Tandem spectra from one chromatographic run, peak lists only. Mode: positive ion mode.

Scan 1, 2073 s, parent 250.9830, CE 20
196.967 453
223.977 999
241.988 754
250.987 430

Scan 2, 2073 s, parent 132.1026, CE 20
86.096 999

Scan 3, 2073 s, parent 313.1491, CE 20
91.054 999
149.024 253
311.200 286

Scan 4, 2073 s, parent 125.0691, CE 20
125.071 999

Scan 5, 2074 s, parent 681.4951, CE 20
607.397 233
608.395 118
663.455 999
664.456 556
665.456 127

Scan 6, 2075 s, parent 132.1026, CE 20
86.097 999

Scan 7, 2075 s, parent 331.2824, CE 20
91.054 999
149.025 358

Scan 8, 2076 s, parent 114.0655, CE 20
70.065 792
114.067 999

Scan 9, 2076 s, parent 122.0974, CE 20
122.097 999

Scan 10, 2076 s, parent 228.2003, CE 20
67.054 355
81.070 571
83.086 372
95.086 999
97.101 319
109.101 438

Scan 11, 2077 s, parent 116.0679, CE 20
70.065 285
72.081 999
114.067 179

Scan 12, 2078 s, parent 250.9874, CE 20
196.967 903
223.977 832
241.987 999
250.988 600

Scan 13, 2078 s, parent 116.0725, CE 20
70.065 399
72.081 999
114.067 130

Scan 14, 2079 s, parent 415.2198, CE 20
119.087 999

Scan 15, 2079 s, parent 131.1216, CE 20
86.097 999

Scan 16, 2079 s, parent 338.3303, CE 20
90.055 999

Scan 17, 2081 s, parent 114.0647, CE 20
70.065 800
114.067 999

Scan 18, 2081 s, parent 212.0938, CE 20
212.095 999

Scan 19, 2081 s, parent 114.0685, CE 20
70.065 999
114.067 994

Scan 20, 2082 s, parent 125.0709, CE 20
125.072 999

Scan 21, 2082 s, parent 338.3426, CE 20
90.055 999
338.344 767

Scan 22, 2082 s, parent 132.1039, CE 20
69.070 166
86.096 999
89.071 173

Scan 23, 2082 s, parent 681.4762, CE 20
607.393 291
663.457 999
664.462 506
665.462 148

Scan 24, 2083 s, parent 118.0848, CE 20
70.065 239
72.081 999
73.083 140

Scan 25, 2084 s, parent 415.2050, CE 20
119.086 999

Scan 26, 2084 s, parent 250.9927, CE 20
196.967 570
223.976 999
241.987 818

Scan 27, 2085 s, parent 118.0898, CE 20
72.081 999

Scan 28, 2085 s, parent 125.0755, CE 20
125.072 999

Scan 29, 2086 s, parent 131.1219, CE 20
86.097 999
89.071 235

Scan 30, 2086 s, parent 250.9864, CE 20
196.967 513
223.978 999
241.988 975
250.988 601

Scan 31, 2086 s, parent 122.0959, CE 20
122.097 999

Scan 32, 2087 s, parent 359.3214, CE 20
163.076 999

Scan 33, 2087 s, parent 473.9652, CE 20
464.956 999

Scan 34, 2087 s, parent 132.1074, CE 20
86.096 999
89.072 212

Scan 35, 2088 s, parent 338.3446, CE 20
90.055 699
338.341 999

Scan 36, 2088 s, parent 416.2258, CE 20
119.086 999

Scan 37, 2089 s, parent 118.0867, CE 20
70.065 124
72.081 999

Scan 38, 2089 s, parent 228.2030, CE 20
67.054 411
81.070 602
83.086 591
95.086 999
109.101 720

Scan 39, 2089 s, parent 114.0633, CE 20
70.066 999
114.066 795

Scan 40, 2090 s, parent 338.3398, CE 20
90.055 999

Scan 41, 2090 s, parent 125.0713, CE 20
84.044 565
125.072 999

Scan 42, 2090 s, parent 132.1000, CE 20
86.096 999
89.071 233

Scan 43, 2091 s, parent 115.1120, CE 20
70.065 828
72.081 999

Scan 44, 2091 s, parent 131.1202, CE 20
86.097 999
89.071 147
131.119 156

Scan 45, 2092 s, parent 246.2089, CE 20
246.206 999

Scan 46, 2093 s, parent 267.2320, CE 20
98.984 242
196.966 139
223.977 539
241.986 607
250.988 999
251.983 300

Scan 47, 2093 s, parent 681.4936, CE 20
607.392 294
608.398 91
663.456 999
664.458 543
665.459 140

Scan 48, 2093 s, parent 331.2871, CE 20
91.055 999

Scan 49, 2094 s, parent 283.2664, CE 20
73.028 999

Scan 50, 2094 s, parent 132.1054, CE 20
86.097 999

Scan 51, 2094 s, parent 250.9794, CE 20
196.967 718
223.977 999
241.987 992

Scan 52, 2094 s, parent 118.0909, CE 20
72.081 999

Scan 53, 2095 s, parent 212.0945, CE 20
212.098 999

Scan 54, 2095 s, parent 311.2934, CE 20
91.054 999
149.024 371

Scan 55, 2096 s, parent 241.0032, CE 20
160.097 999

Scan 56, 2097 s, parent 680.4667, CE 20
607.389 202
608.395 112
663.457 999
664.458 677
665.467 119

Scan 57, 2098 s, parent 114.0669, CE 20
70.066 998
114.067 999

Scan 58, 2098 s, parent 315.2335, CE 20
91.054 999
149.024 264

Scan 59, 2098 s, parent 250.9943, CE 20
196.966 569
223.977 999
241.987 725

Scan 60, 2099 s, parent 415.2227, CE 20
119.086 999
135.081 230

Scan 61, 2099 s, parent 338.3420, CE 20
90.056 999
338.342 942

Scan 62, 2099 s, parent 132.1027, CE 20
86.097 999

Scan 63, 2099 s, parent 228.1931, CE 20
81.070 442
83.086 522
95.086 999
109.101 541

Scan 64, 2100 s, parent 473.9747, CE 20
473.958 999

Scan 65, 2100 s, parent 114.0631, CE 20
70.065 999
114.067 718

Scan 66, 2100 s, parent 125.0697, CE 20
84.044 763
125.072 999

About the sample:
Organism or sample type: Homo sapiens
MS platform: Bruker Impact II QqTOF
Preparation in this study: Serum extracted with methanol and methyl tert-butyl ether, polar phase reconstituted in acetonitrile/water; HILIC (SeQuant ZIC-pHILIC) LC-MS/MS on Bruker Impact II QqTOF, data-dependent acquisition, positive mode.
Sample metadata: method: HILIC; SeQuant ZIC-pHILIC Column; Bruker Impact II QqTOF; material: serum; clinical group: decompensated NAFLD-related cirrhosis; chromatography: HILIC; SeQuant ZIC-pHILIC Column
Data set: Cirrhosis-related metabolomics study
